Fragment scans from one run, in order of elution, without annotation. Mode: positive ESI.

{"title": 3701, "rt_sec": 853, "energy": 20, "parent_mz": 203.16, "x": [203.16, 116.07, 71.07, 70.07], "rel_int": [40, 61, 44, 100]}

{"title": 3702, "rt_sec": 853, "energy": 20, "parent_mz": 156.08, "x": [156.08, 111.08, 110.08, 98.98, 95.07, 93.05, 83.06, 82.06], "rel_int": [10, 7, 100, 5, 9, 13, 22, 10]}

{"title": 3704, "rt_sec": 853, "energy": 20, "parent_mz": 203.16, "x": [203.16, 158.13, 116.08, 71.06, 70.07], "rel_int": [32, 24, 64, 54, 100]}

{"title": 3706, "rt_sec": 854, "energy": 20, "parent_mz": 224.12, "x": [206.11], "rel_int": [100]}

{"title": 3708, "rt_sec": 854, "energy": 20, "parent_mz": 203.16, "x": [203.16, 133.10, 116.08, 88.09, 71.07, 70.07], "rel_int": [44, 20, 61, 22, 40, 100]}

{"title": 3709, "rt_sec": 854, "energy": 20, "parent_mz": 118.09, "x": [118.09], "rel_int": [100]}

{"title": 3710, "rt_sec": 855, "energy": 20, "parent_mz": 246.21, "x": [246.21], "rel_int": [100]}

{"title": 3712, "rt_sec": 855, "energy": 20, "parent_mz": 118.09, "x": [118.09], "rel_int": [100]}

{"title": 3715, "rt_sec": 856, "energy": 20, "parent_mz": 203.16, "x": [203.16, 172.11, 116.08, 88.09, 71.06, 70.07], "rel_int": [40, 19, 46, 36, 56, 100]}

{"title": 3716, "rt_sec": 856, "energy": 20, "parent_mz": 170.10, "x": [124.09, 96.07], "rel_int": [95, 100]}

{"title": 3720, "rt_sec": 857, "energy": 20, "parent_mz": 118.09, "x": [118.09], "rel_int": [100]}

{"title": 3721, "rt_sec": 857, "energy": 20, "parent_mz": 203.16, "x": [203.16, 172.11, 158.14, 133.10, 116.08, 115.09, 88.09, 72.08, 71.06, 70.07], "rel_int": [26, 16, 11, 11, 46, 10, 17, 10, 42, 100]}

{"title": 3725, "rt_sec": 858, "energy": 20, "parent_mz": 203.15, "x": [203.16, 172.11, 158.13, 133.10, 116.08, 88.09, 71.06, 70.07], "rel_int": [35, 16, 13, 15, 74, 26, 48, 100]}

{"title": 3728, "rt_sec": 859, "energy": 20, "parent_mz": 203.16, "x": [203.16, 172.11, 158.14, 133.10, 116.08, 88.09, 71.06, 70.07], "rel_int": [42, 17, 10, 15, 52, 18, 44, 100]}

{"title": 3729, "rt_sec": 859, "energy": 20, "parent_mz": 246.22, "x": [246.21, 106.09, 88.08, 70.07], "rel_int": [100, 24, 20, 24]}

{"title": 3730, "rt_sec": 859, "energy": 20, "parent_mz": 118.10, "x": [118.09], "rel_int": [100]}

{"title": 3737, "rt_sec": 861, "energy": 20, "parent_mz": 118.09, "x": [118.09], "rel_int": [100]}

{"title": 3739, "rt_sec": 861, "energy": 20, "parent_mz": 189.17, "x": [84.09], "rel_int": [100]}

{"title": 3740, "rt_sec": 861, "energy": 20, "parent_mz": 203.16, "x": [203.16, 172.11, 158.13, 133.10, 116.08, 115.09, 88.09, 71.06, 70.07], "rel_int": [43, 17, 13, 13, 42, 9, 20, 45, 100]}

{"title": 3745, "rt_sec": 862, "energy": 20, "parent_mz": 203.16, "x": [203.16, 172.11, 158.13, 133.10, 117.08, 116.08, 115.09, 88.09, 71.06, 70.07], "rel_int": [48, 17, 20, 14, 9, 53, 10, 23, 61, 100]}

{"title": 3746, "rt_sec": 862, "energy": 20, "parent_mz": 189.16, "x": [130.09, 84.08], "rel_int": [38, 100]}

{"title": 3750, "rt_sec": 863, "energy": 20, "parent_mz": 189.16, "x": [84.08], "rel_int": [100]}

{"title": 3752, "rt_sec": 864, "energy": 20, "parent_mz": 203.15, "x": [203.16, 172.12, 158.13, 133.10, 116.08, 115.09, 88.09, 72.09, 71.06, 70.07], "rel_int": [37, 14, 16, 16, 47, 10, 24, 7, 52, 100]}

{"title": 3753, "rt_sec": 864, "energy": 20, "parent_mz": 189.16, "x": [189.16, 130.09, 84.08], "rel_int": [26, 39, 100]}

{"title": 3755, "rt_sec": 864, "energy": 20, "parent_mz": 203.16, "x": [203.16, 172.11, 158.13, 133.10, 116.08, 115.09, 88.09, 71.06, 70.07], "rel_int": [42, 16, 18, 11, 70, 7, 31, 50, 100]}

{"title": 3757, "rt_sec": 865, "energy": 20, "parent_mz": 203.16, "x": [203.16, 172.11, 158.13, 133.10, 116.08, 115.09, 88.09, 72.09, 71.06, 70.07], "rel_int": [48, 14, 12, 18, 56, 8, 24, 6, 36, 100]}

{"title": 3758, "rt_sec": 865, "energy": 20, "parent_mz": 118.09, "x": [118.09], "rel_int": [100]}

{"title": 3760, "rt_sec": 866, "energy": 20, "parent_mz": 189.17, "x": [189.16, 130.09, 84.08], "rel_int": [23, 55, 100]}

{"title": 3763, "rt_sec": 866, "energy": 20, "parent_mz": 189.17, "x": [189.17, 130.09, 84.08], "rel_int": [22, 37, 100]}

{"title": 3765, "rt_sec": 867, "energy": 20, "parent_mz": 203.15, "x": [203.16, 172.12, 158.14, 133.10, 116.08, 115.09, 88.09, 71.06, 70.07], "rel_int": [50, 14, 20, 12, 49, 9, 27, 50, 100]}

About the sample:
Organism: Homo sapiens
Mass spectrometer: Bruker Impact II QqTOF
This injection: clinical group: decompensated NAFLD-related cirrhosis; method: HILIC; SeQuant ZIC-pHILIC Column; Bruker Impact II QqTOF; material: serum; chromatography: HILIC; SeQuant ZIC-pHILIC Column
Study: Cirrhosis-related metabolomics study
